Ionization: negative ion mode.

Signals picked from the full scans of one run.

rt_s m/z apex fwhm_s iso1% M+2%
292 485.975 3.5e1 4 - -
292 163.041 2.9e1 4 - -
292 950.935 2.8e1 6 - -
292 184.895 2.5e1 5 - -
293 649.183 3.9e2 5 35 -
293 441.003 1.5e2 8 - -
293 807.319 1.4e2 5 - -
293 481.972 1.0e2 6 - -
293 533.170 6.3e1 12 - -
293 260.903 3.4e1 6 - -
295 631.248 7.2e1 3 - -
296 438.996 9.7e1 7 - -
296 397.009 6.7e1 9 - -
296 422.003 3.3e1 6 - -
297 339.075 9.5e2 5 - -
297 133.013 4.5e2 4 - -
297 179.072 8.3e1 8 - -
297 395.000 7.8e1 4 - -
297 134.022 4.7e1 4 - -
300 731.227 1.2e2 7 46 -
300 633.272 2.6e1 7 - -
301 845.261 6.9e1 4 46 -
301 577.154 3.7e1 10 - -
302 248.941 2.9e1 7 - -
302 702.206 2.8e1 9 - -
302 250.946 2.7e1 11 - -
304 389.129 2.9e2 6 - -
304 505.140 1.8e2 6 34 -
304 207.033 4.7e1 6 - -
304 561.069 3.3e1 6 - -
305 656.111 5.5e1 4 - -
305 419.155 4.9e1 8 - -
306 469.213 8.0e2 4 30 -
306 409.192 1.3e2 4 - -
306 613.118 1.0e2 8 - -
306 659.126 1.0e2 5 - -
306 761.036 4.0e1 5 - -
306 428.206 3.8e1 3 - -
306 569.127 3.3e1 6 - -
307 158.894 4.3e1 77 - -
308 116.930 3.2e1 20 - -
308 683.213 3.1e1 7 - -
309 159.895 5.9e1 64 - -
309 577.169 2.9e1 9 - -
311 633.265 3.0e2 4 40 -
311 649.260 1.7e2 5 - -
311 466.203 1.1e2 5 - -
311 454.201 7.4e1 7 - -
311 590.277 5.5e1 6 - -
311 791.287 4.5e1 9 - -
311 415.205 3.8e1 7 - -
312 498.199 4.8e1 5 - -
313 587.252 6.8e1 4 - -
313 164.895 4.7e1 6 - -
313 535.315 2.8e1 18 - -
313 761.239 2.5e1 7 - -
315 805.266 2.8e1 10 - -
315 302.792 2.6e1 22 - -
316 469.205 3.4e1 7 - -
317 420.140 8.3e1 3 - -
317 875.267 7.2e1 9 - -
318 587.262 4.6e1 6 - -
318 571.125 3.3e1 9 - -
318 429.213 2.6e1 7 - -
319 631.251 1.2e2 4 - -
320 837.329 1.6e2 6 53 -
322 469.215 1.7e2 6 - -
322 427.200 8.8e1 5 - -
322 659.121 5.5e1 5 - -
324 164.897 4.6e1 51 - -
326 156.897 5.1e1 47 - -
328 159.897 5.8e1 10 - -
328 140.899 2.4e1 24 - -
332 631.246 1.2e2 9 - -
332 805.301 3.6e1 6 56 -
332 248.946 2.9e1 8 - -
334 144.900 2.5e1 18 - -
335 158.896 3.7e1 5 - -
337 589.268 4.8e1 6 - -
338 146.899 3.5e1 49 - -
339 454.202 1.3e2 6 27 -
339 140.902 2.5e1 58 - -
341 543.179 1.1e2 5 - -
341 158.892 3.8e1 7 - -
342 634.266 5.6e1 7 - -
342 726.169 5.1e1 5 - -
342 759.131 4.3e1 6 - -
342 771.122 4.1e1 7 - -
342 727.171 4.0e1 5 - -
343 647.279 2.1e3 4 42 -
343 601.272 1.8e3 5 41 -
343 603.289 1.4e3 4 - -
343 631.250 4.1e2 5 39 -
343 775.331 2.1e2 4 - -
343 617.271 1.4e2 5 - -
343 657.195 1.4e2 8 - -
343 633.271 1.3e2 8 - -
343 635.272 8.2e1 8 - -
343 650.286 7.3e1 7 - -
343 748.193 7.0e1 5 - -
343 1103.483 6.9e1 4 - -
343 745.175 6.8e1 5 - -
343 301.122 4.8e1 6 - -
343 729.159 3.8e1 5 - -
343 554.118 3.5e1 17 - -
344 663.275 4.6e2 5 38 -
344 588.254 8.5e1 4 - -
344 695.265 8.1e1 5 - -
344 660.209 6.8e1 6 - -
344 719.192 5.3e1 8 - -
344 469.211 4.7e1 5 - -
344 589.274 4.7e1 8 - -
344 733.182 3.0e1 5 - -
345 675.268 5.7e1 6 - -
345 808.329 5.0e1 6 - -
346 691.271 6.2e1 7 34 -
349 471.120 6.9e1 6 - -
349 557.121 5.3e1 9 - -
349 683.207 5.2e1 8 - -
349 555.116 3.6e1 4 - -
349 659.034 3.1e1 5 - -
350 411.202 6.2e1 5 - -
350 473.118 2.9e1 9 - -
351 629.271 4.9e1 9 - -
352 146.902 3.8e1 7 - -
354 677.254 8.8e1 8 - -
354 678.245 3.3e1 9 - -
355 835.339 2.6e1 4 42 -
356 519.323 5.5e1 9 - -
356 161.896 4.8e1 36 - -
357 160.894 7.7e1 85 - -
357 630.269 2.6e1 6 - -
358 633.262 4.3e2 5 40 12
358 617.269 3.0e2 5 42 -
358 573.276 1.7e2 4 - -
358 665.254 5.7e1 6 34 -
358 615.247 4.7e1 11 - -
358 605.262 4.4e1 8 - -
358 603.261 4.1e1 9 - -
358 733.162 3.4e1 5 - -
358 521.341 3.1e1 8 - -
359 647.262 5.7e1 7 - -
359 527.196 2.9e1 7 - -
360 487.130 3.2e2 5 - -
360 353.107 2.2e2 5 - -
360 587.260 3.4e1 7 - -
360 143.900 2.8e1 87 - -
360 1003.368 2.5e1 4 - -
361 341.109 1.1e2 5 - -
361 631.251 1.1e2 7 43 -
361 691.267 7.3e1 4 - -
363 158.895 4.7e1 43 - -
363 248.947 2.6e1 10 - -
364 661.258 1.4e2 15 - -
364 255.115 1.1e2 3 - -
365 455.126 1.1e2 7 26 -
365 339.115 4.9e1 5 - -
367 640.117 2.9e1 5 - -
369 663.276 1.7e2 6 50 -
369 719.190 3.6e1 4 - -
369 601.268 3.4e1 9 - -
370 647.280 8.6e1 8 - -
370 713.217 7.2e1 4 - -
370 159.895 6.3e1 164 - -
370 677.267 4.2e1 8 - -
370 633.263 4.0e1 4 - -
371 557.120 4.2e1 10 - -
372 453.217 9.2e1 6 - -
373 662.264 4.9e1 20 - -
375 519.316 4.5e1 7 - -
376 519.324 6.5e1 5 - -
377 144.898 3.1e1 35 - -
377 747.037 2.4e1 4 - -
378 615.283 4.3e1 6 - -
378 725.268 3.0e1 6 - -
379 677.277 7.8e1 9 - -
379 667.088 7.4e1 8 - -
379 693.285 5.8e1 4 - -
379 665.090 4.7e1 5 - -
379 555.122 4.7e1 9 - -
379 642.132 4.1e1 12 - -
379 659.259 3.4e1 8 - -
381 339.112 3.9e2 6 - -
381 1083.406 3.6e2 7 62 28
381 937.245 2.1e2 4 - -
381 643.126 1.6e2 9 33 50
381 641.121 1.3e2 7 - -
381 939.242 1.2e2 7 - -
381 669.080 1.1e2 8 - -
381 882.326 8.7e1 4 36 -
381 351.045 6.9e1 4 - -
381 668.078 6.5e1 7 - -
381 595.120 6.4e1 8 49 76
381 439.036 5.9e1 5 - -
381 466.995 5.8e1 7 - -
381 791.076 5.8e1 4 - -
381 180.115 5.6e1 4 - -
381 1137.329 3.9e1 5 - -
381 793.062 3.3e1 5 - -
381 624.099 3.2e1 6 - -
